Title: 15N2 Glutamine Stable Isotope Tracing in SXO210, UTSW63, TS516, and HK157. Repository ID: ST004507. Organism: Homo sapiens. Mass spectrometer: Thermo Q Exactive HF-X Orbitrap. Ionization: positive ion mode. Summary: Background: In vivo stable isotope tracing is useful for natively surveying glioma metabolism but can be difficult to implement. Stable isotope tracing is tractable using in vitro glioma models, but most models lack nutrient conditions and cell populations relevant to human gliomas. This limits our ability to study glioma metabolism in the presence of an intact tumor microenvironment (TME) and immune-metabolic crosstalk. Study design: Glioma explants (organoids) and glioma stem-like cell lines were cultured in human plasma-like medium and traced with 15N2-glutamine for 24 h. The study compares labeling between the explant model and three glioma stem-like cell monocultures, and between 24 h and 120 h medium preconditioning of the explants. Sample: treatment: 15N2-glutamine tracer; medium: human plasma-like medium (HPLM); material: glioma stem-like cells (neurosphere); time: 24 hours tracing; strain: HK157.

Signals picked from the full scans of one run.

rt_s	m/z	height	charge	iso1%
434	80.308	2.8e4	-	-
435	269.017	2.5e5	-	-
435	276.065	1.5e5	-	-
435	271.142	1.1e5	-	-
435	84.064	6.3e4	-	-
435	337.966	6.3e4	-	-
435	430.100	5.8e4	-	-
435	77.578	5.0e4	-	-
435	193.001	4.9e4	-	-
435	297.081	3.3e4	-	-
436	223.063	1.1e5	-	-
436	446.074	6.6e4	-	-
436	118.068	4.4e4	-	-
436	125.071	3.6e4	-	-
437	133.982	1.5e5	-	-
437	84.081	1.2e5	-	-
437	355.068	7.7e4	-	-
437	162.075	5.0e4	-	-
437	175.107	3.6e4	-	-
438	113.101	2.1e5	-	-
438	113.114	1.9e5	-	-
438	160.107	8.2e4	-	-
438	204.044	7.8e4	-	-
438	219.026	6.6e4	-	-
439	82.945	1.5e5	-	-
439	119.104	5.6e4	-	-
439	267.004	4.7e4	-	-
439	251.053	4.5e4	-	-
439	166.052	4.4e4	-	-
439	165.930	4.2e4	-	-
439	117.102	3.7e4	-	-
439	130.050	3.7e4	-	-
439	84.068	3.5e4	-	-
439	154.085	3.2e4	-	-
440	203.052	1.3e5	-	-
440	344.981	5.8e4	-	-
440	380.867	4.9e4	-	-
440	322.908	4.4e4	-	-
440	76.039	4.3e4	-	-
440	214.835	2.8e4	-	-
